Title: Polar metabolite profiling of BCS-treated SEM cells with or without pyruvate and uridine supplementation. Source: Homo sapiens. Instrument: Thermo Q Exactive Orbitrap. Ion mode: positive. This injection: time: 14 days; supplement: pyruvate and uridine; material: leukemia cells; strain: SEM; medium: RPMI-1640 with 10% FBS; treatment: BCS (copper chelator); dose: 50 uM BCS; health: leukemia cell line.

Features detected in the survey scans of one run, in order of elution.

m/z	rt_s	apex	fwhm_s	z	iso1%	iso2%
274.994	1184	5.7e4	42	-	-	-
102.013	1184	3.7e4	72	-	-	-
188.128	1184	3.6e4	95	-	-	-
136.950	1188	4.7e4	47	-	-	-
226.936	1190	4.0e4	48	-	-	-
422.863	1190	3.7e4	42	-	-	-
157.086	1190	3.6e4	87	-	-	-
198.001	1191	8.5e4	53	-	-	-
273.960	1191	6.1e4	44	-	-	-
169.086	1191	5.3e4	98	-	-	-
177.054	1191	5.2e4	95	-	-	-
438.838	1191	4.3e4	48	-	-	-
374.901	1193	1.6e5	39	-	-	-
351.936	1193	8.4e4	38	-	-	-
119.039	1193	7.8e4	59	-	-	-
188.175	1193	6.4e4	31	-	-	-
233.967	1193	6.2e4	39	-	-	-
274.944	1193	5.3e4	36	-	-	-
362.896	1193	4.7e4	48	-	-	-
311.944	1193	4.0e4	30	-	-	-
155.990	1193	3.8e4	50	-	-	-
123.040	1195	1.9e5	72	-	-	-
180.044	1195	7.7e4	61	-	-	-
297.959	1195	7.7e4	41	-	-	-
161.050	1196	1.2e5	73	-	-	-
221.016	1196	4.9e4	53	-	-	-
141.051	1196	3.8e4	64	-	-	-
125.096	1196	3.7e4	95	-	-	-
186.196	1196	3.6e4	93	-	-	-
304.247	1198	7.5e4	104	-	-	-
140.971	1198	5.5e4	55	-	-	-
174.001	1198	4.6e4	45	-	-	-
171.102	1198	4.5e4	89	-	-	-
378.872	1198	4.2e4	53	-	-	-
203.955	1198	3.7e4	47	-	-	-
